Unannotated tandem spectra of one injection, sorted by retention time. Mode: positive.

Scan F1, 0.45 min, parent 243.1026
moderate (5-20%):
110.868; 115.055; 129.073; 143.051; 143.082; 144.049; 144.099; 155.090; 160.045; 160.933; 175.078; 188.992; 193.000; 196.095; 202.060; 203.071; 214.936; 215.070; 219.986; 225.045; 229.082; 233.058; 241.154; 241.171
intense (20-100%):
131.048; 189.054; 201.051; 243.104

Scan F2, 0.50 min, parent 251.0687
faint (0-5%):
130.986; 135.070; 216.928
moderate (5-20%):
136.053; 154.941; 154.989; 160.073; 171.011; 171.045; 172.968; 179.964; 188.976; 196.116; 212.967; 214.037; 214.061; 215.025; 217.067; 217.890; 234.919; 247.012; 247.897
intense (20-100%):
234.946; 251.065

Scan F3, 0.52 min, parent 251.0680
faint (0-5%):
122.026; 135.114; 229.933; 233.264; 249.024
moderate (5-20%):
157.015; 162.023; 162.092; 163.060; 200.060; 216.937; 222.968; 232.186; 237.932; 241.926
intense (20-100%):
234.949; 251.072

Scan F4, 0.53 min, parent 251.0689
faint (0-5%):
109.040; 124.989; 132.998; 152.106; 162.935; 164.071; 174.980; 179.116; 180.988; 190.952; 194.119; 195.065; 196.951; 198.914; 204.031; 216.968; 223.043; 228.949; 232.871; 235.134
moderate (5-20%):
165.976; 204.072; 204.966; 229.085; 233.166; 234.953
intense (20-100%):
251.070

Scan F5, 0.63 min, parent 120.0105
faint (0-5%):
105.129
moderate (5-20%):
93.075; 96.994; 104.996
intense (20-100%):
78.984; 120.011

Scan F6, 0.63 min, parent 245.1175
moderate (5-20%):
116.073; 118.939; 128.060; 129.069; 131.088; 132.056; 137.019; 161.059; 175.948; 176.043; 185.044; 187.041; 196.017; 201.054; 202.058; 207.029; 211.026; 223.031; 229.044; 230.087; 233.076; 234.919
intense (20-100%):
131.047; 189.054; 190.056; 200.045; 229.087; 245.120

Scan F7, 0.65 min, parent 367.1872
faint (0-5%):
116.933
moderate (5-20%):
97.026; 131.067; 133.051; 145.054; 161.080; 195.014; 195.998; 202.047; 227.061; 229.912; 251.039; 267.927; 268.904; 275.024; 280.949; 282.941; 311.862; 315.100; 316.906; 322.130; 336.874; 347.025; 347.114; 365.081; 365.139
intense (20-100%):
160.076; 367.190

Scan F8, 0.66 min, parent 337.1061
faint (0-5%):
163.150; 177.108; 181.044; 209.973; 221.192; 238.956; 291.061; 294.928; 308.910; 312.926; 317.937; 319.282
moderate (5-20%):
135.044; 138.068; 147.052; 178.057; 197.040; 203.155; 232.054; 259.079; 289.038; 290.903; 296.906; 314.085; 315.931; 335.284
intense (20-100%):
337.104

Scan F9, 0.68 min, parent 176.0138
moderate (5-20%):
125.003; 159.068; 174.212; 176.011
intense (20-100%):
101.059; 129.017; 137.900; 138.950; 147.048; 156.959; 157.093; 158.004; 160.075

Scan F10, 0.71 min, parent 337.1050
faint (0-5%):
191.017; 267.935
moderate (5-20%):
137.125; 142.089; 158.053; 197.006; 229.059; 230.090; 254.947; 259.029; 266.026; 268.025; 278.039; 290.988; 295.912; 300.060; 300.887; 307.047; 308.892; 312.916; 313.932; 314.934; 315.875; 317.939; 319.935; 332.862; 335.078
intense (20-100%):
337.109

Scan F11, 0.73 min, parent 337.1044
moderate (5-20%):
95.085; 97.100; 133.003; 136.950; 139.037; 140.960; 146.061; 152.023; 152.064; 159.116; 163.145; 167.069; 174.058; 178.973; 199.082; 210.051; 216.928; 231.994; 232.921; 240.086; 256.935; 296.921; 300.908; 306.097; 308.917; 312.918; 335.214
intense (20-100%):
337.107

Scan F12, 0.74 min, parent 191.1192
faint (0-5%):
115.052; 136.004; 144.099; 159.064; 184.983
moderate (5-20%):
84.959; 121.969; 125.986; 148.077; 150.024; 160.046; 161.079; 167.960; 185.023
intense (20-100%):
160.075; 191.120

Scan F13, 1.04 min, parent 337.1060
faint (0-5%):
98.954; 159.080; 301.084; 313.933; 323.085
moderate (5-20%):
121.027; 147.047; 163.149; 176.071; 188.071; 215.030; 229.081; 230.931; 235.942; 259.053; 259.096; 260.784; 262.039; 270.900; 294.920; 297.069; 302.077; 306.982; 309.196; 315.072; 321.389
intense (20-100%):
337.105

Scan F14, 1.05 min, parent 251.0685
moderate (5-20%):
147.017; 165.017; 171.961; 178.982; 187.037; 193.029; 193.053; 203.061; 205.074; 215.803; 223.009
intense (20-100%):
226.961; 234.947; 251.065

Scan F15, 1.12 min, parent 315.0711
faint (0-5%):
119.031; 125.059; 129.023; 165.040; 214.981; 296.068
moderate (5-20%):
101.024; 147.036; 153.056; 193.028; 195.065; 273.892; 297.053; 297.070; 315.072
intense (20-100%):
105.032; 149.059

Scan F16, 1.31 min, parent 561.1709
faint (0-5%):
132.081; 144.085
moderate (5-20%):
146.061; 147.044; 206.103
intense (20-100%):
188.070; 205.098

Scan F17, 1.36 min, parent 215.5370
moderate (5-20%):
83.049; 98.975; 113.042; 116.983; 122.069; 147.988; 155.084; 158.994; 161.040; 168.998; 170.043; 171.024; 175.004; 176.929; 184.036; 188.062; 192.068; 193.003; 193.060; 197.042; 200.032; 202.985; 203.084; 206.974; 211.009; 212.934; 214.037
intense (20-100%):
105.034

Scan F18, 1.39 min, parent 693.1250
moderate (5-20%):
148.049; 169.027; 338.057; 533.084
intense (20-100%):
147.045; 233.026; 337.053; 379.064; 380.069

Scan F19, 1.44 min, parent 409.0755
moderate (5-20%):
85.025; 127.041; 130.046; 145.030; 146.027; 147.045; 163.045; 166.074; 176.994; 178.062; 191.106; 193.122; 201.113; 217.969; 234.156; 248.162; 289.010; 314.012; 324.084; 331.062; 334.093; 339.027; 364.873; 389.092
intense (20-100%):
177.054; 199.038; 233.027; 409.078

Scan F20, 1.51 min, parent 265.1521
faint (0-5%):
149.056
moderate (5-20%):
178.058
intense (20-100%):
145.029; 177.055; 265.155

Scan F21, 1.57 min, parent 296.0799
faint (0-5%):
143.002
moderate (5-20%):
85.028; 105.035; 164.044; 219.022; 237.030; 264.061; 274.061; 282.070; 291.030; 296.082
intense (20-100%):
163.039; 273.064

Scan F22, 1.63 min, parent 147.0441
moderate (5-20%):
78.996; 119.032; 119.051; 129.053
intense (20-100%):
130.009; 147.047

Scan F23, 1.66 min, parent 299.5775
moderate (5-20%):
83.046; 98.974; 116.984; 123.047; 128.964; 133.031; 162.088; 175.039; 187.977; 194.036; 198.974; 200.985; 201.012; 203.022; 212.993; 219.011; 237.028; 239.975; 267.002; 278.039; 291.777
intense (20-100%):
193.049; 206.033; 270.000; 270.060; 279.014; 279.065; 288.076

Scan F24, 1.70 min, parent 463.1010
moderate (5-20%):
85.026; 105.143; 107.087; 111.044; 127.039; 145.032; 145.049; 146.065; 147.048; 148.066; 188.163; 205.089; 237.028; 255.100; 267.126; 291.035; 332.981; 365.117; 383.131; 385.850; 391.672; 397.069; 433.064; 444.175; 446.098; 461.139
intense (20-100%):
147.063; 177.056

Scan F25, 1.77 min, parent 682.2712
faint (0-5%):
110.989; 147.045; 176.038; 207.016; 225.080; 294.076; 341.073; 351.105
moderate (5-20%):
121.066; 157.034; 177.055; 208.070; 369.122; 520.222
intense (20-100%):
152.107; 175.040; 207.066; 682.272

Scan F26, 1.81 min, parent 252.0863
intense (20-100%):
85.027; 91.052; 104.031; 105.035; 107.049; 120.954; 126.879; 127.039; 131.034; 131.049; 134.043; 147.046; 147.124; 168.134; 174.099; 184.077; 189.129; 192.060; 215.148; 225.049; 230.936; 231.044; 232.086; 234.956; 235.028; 235.092; 237.072; 239.105

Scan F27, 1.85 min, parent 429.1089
faint (0-5%):
159.037; 163.147; 203.071; 217.054; 292.121; 338.038
moderate (5-20%):
161.134; 177.058; 189.048; 207.056; 217.158; 223.028; 229.073; 241.041; 254.112; 279.093; 295.118; 333.123; 339.122; 343.098; 357.122; 375.136; 401.111; 429.111
intense (20-100%):
253.112; 271.125; 297.102; 315.112

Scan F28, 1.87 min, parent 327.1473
moderate (5-20%):
91.057; 97.060; 119.083; 143.145; 176.992; 203.127; 206.129; 213.096; 215.103; 227.108; 228.083; 229.079; 235.077; 285.113; 305.081
intense (20-100%):
145.105; 149.064; 159.116; 167.069; 168.076; 178.102; 205.125; 223.133; 224.137; 243.066; 255.066; 271.100; 297.114

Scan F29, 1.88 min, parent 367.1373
moderate (5-20%):
172.045; 240.163
intense (20-100%):
92.060; 102.058; 117.036; 118.085; 145.029; 152.113; 160.080; 160.096; 162.040; 175.040; 203.073; 205.057; 207.066; 216.056; 229.089; 235.272; 237.022; 253.972; 260.055; 279.132; 282.039; 308.061; 315.105; 320.153; 365.087; 365.140

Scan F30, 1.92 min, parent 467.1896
faint (0-5%):
121.007; 152.112; 153.116; 156.900; 158.062; 163.060; 181.121; 185.042; 203.051; 230.041; 233.078; 245.063; 260.060; 275.066; 290.056; 291.067; 304.145; 306.126; 348.168; 349.031; 350.945; 376.135; 397.158; 423.197; 438.140; 464.886
intense (20-100%):
289.050; 467.189

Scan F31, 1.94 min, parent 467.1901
faint (0-5%):
85.030; 115.043; 131.048; 215.019; 253.150; 287.040; 337.157
moderate (5-20%):
117.073; 133.050; 135.116; 154.130; 161.139; 177.056; 203.055; 235.019; 255.117; 267.126; 282.998; 306.129; 341.090; 371.046; 415.968; 423.193; 465.128; 465.189
intense (20-100%):
153.127; 289.051; 467.188

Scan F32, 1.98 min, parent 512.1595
faint (0-5%):
187.040; 392.144
moderate (5-20%):
175.039; 230.089; 512.158
intense (20-100%):
229.086; 391.139

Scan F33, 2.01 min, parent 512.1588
moderate (5-20%):
121.029; 172.081; 177.056; 187.036; 201.167; 202.064; 203.059; 229.054; 230.091; 251.072; 251.282; 259.099; 263.087; 269.076; 282.084; 284.079; 325.106; 359.147; 471.082; 495.136; 500.497; 510.138; 510.189; 512.156
intense (20-100%):
178.062; 229.085; 281.079; 391.137

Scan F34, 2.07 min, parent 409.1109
intense (20-100%):
88.991; 105.001; 105.018; 139.076; 158.092; 159.119; 175.046; 177.029; 192.042; 203.174; 231.053; 232.063; 233.080; 269.117; 283.079; 284.069; 299.082; 303.021; 304.039; 347.079; 354.009; 356.853; 364.003; 381.049; 387.100; 406.669; 407.085; 407.250

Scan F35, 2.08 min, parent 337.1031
faint (0-5%):
195.053; 222.081; 225.049; 286.885; 303.018; 334.958
moderate (5-20%):
81.032; 151.008; 183.079; 187.059; 194.032; 195.003; 204.076; 207.054; 212.965; 219.015; 233.776; 258.143; 265.056; 266.103; 278.051; 292.700; 294.925; 297.132; 312.934; 315.091; 319.067
intense (20-100%):
337.107

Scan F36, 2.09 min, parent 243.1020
moderate (5-20%):
131.047; 133.065; 147.044; 155.086; 159.047; 163.113; 175.041; 182.994; 187.043; 187.078; 188.067; 188.789; 190.057; 191.011; 191.046; 197.147; 201.057; 201.087; 203.003; 203.073; 213.051; 216.073; 219.033; 228.100; 236.729; 236.958
intense (20-100%):
189.056; 243.099

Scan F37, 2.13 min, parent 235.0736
moderate (5-20%):
83.038; 124.995; 127.011; 155.010; 160.044; 162.022; 171.185; 175.042; 177.004; 178.013; 179.037; 187.043; 189.064; 195.014; 201.004; 206.056; 211.925; 219.199; 221.050; 225.081
intense (20-100%):
85.027; 98.978; 129.055; 171.051; 186.108; 203.069; 230.100; 235.071

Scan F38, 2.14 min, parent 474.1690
moderate (5-20%):
125.017; 126.030; 128.032; 147.043; 173.079; 175.038; 185.061; 187.095; 187.109; 193.083; 217.087; 223.016; 224.065; 229.091; 245.076; 274.076; 301.916; 430.118; 432.193; 472.166
intense (20-100%):
127.034; 185.099; 186.109; 203.070; 223.062; 430.182; 431.188; 474.169

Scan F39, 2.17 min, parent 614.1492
moderate (5-20%):
108.000; 130.037; 177.031; 207.059; 258.109; 263.061; 291.035; 291.076; 410.048; 465.138; 490.206; 507.162; 589.106; 597.146
intense (20-100%):
129.058; 153.019; 177.055; 189.054; 195.029; 205.048; 211.033; 265.038; 289.053; 303.089; 304.093; 340.064; 410.106; 614.146

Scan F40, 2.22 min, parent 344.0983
faint (0-5%):
163.073
moderate (5-20%):
116.049; 135.063; 243.169
intense (20-100%):
134.060; 344.096

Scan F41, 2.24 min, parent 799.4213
faint (0-5%):
185.110; 195.076; 200.142; 207.068; 211.944; 212.971; 216.976; 236.139; 237.137; 245.131; 254.158; 263.071; 347.081; 428.146; 442.227; 556.284; 651.334; 685.344; 686.371; 754.400; 771.419; 772.435; 782.383; 795.230; 795.422; 797.262; 797.290
intense (20-100%):
799.419

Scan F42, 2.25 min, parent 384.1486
moderate (5-20%):
117.035; 121.067; 130.066; 131.050; 147.119; 178.059; 178.968; 195.068; 212.082; 223.098; 232.106; 245.064; 255.103; 288.112; 294.077; 326.078; 329.081; 371.108; 375.210
intense (20-100%):
159.046; 177.055; 185.063; 200.993; 208.080; 213.090; 219.101; 221.084; 231.102

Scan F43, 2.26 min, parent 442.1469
faint (0-5%):
125.098; 185.907; 285.064; 440.152
moderate (5-20%):
203.057; 297.143; 322.098; 440.092
intense (20-100%):
321.096; 439.231; 440.237

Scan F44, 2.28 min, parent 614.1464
moderate (5-20%):
174.010; 175.037; 206.058; 208.064; 211.020; 230.085; 274.931; 288.060; 289.056; 341.060; 409.083; 467.100; 522.125; 596.104; 596.173
intense (20-100%):
130.047; 177.032; 177.054; 205.049; 207.063; 229.048; 229.090; 233.029; 306.074; 340.065; 410.106; 411.107; 614.144

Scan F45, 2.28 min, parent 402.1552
moderate (5-20%):
87.042; 91.054; 118.068; 137.043; 146.059; 159.109; 161.135; 164.997; 195.095; 201.165; 207.068; 220.079; 221.077; 225.149; 235.989; 241.106; 281.037; 311.174; 337.086; 348.120; 354.014; 354.674; 369.131; 385.143; 386.458; 400.107
intense (20-100%):
105.032; 240.105

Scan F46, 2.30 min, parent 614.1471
moderate (5-20%):
117.031; 119.046; 131.047; 147.046; 167.079; 193.085; 199.033; 201.091; 208.071; 229.090; 265.032; 340.074; 412.105
intense (20-100%):
145.029; 175.038; 177.037; 177.056; 178.059; 205.049; 207.065; 229.049; 233.026; 306.071; 409.077; 410.106; 439.084; 485.101; 614.138

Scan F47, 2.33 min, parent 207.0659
faint (0-5%):
116.055; 119.048; 125.981; 135.036; 150.022; 162.026; 175.969; 179.073; 192.036; 202.986; 203.173; 205.053
moderate (5-20%):
105.037; 143.992; 145.026; 147.040; 148.071; 176.045; 178.064; 184.052; 186.063; 198.189
intense (20-100%):
175.040; 207.067

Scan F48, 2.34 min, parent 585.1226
moderate (5-20%):
119.049; 137.060; 147.045; 175.035; 177.056; 202.059; 202.083; 209.074; 280.124; 323.048; 382.152; 420.093; 423.200; 440.095; 467.157; 473.422; 546.249; 567.094; 574.153; 582.530; 583.120
intense (20-100%):
207.063; 220.099; 229.050; 233.027; 379.065; 439.088; 585.118

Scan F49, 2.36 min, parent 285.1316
moderate (5-20%):
85.025; 103.041; 111.987; 127.036; 134.999; 139.151; 143.002; 152.955; 161.135; 174.971; 187.113; 188.068; 198.930; 216.989; 220.054; 225.005; 232.927; 241.048; 243.072; 259.024; 261.058; 262.958; 263.021; 264.059; 273.085; 277.037; 283.209
intense (20-100%):
285.133

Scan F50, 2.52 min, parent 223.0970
moderate (5-20%):
107.046; 134.032; 165.990; 170.994; 176.982; 179.150; 182.984; 194.021; 198.933; 205.060; 206.059; 217.047
intense (20-100%):
84.080; 102.970; 113.965; 121.030; 157.030; 157.973; 162.031; 171.066; 178.041; 180.043; 184.875; 190.029; 198.954; 207.033; 208.034; 219.076

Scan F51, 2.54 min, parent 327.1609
moderate (5-20%):
97.990; 145.067; 180.083; 194.081; 207.068; 216.100; 227.070; 248.091; 251.097; 254.100; 261.093; 268.092; 296.104; 314.118; 325.145
intense (20-100%):
95.049; 190.003; 193.069; 201.085; 217.084; 237.078; 239.074; 271.093; 273.088; 282.095; 285.112; 294.104; 327.157

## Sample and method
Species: Citrus sinensis
Mass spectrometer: maXis 4G
Preparation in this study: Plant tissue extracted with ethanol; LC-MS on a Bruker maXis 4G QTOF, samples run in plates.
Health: Survivor
Strain: Parson Brown
Hlb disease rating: 2
Material: Roots
Genotype: rootstock: Sour Orange
Project: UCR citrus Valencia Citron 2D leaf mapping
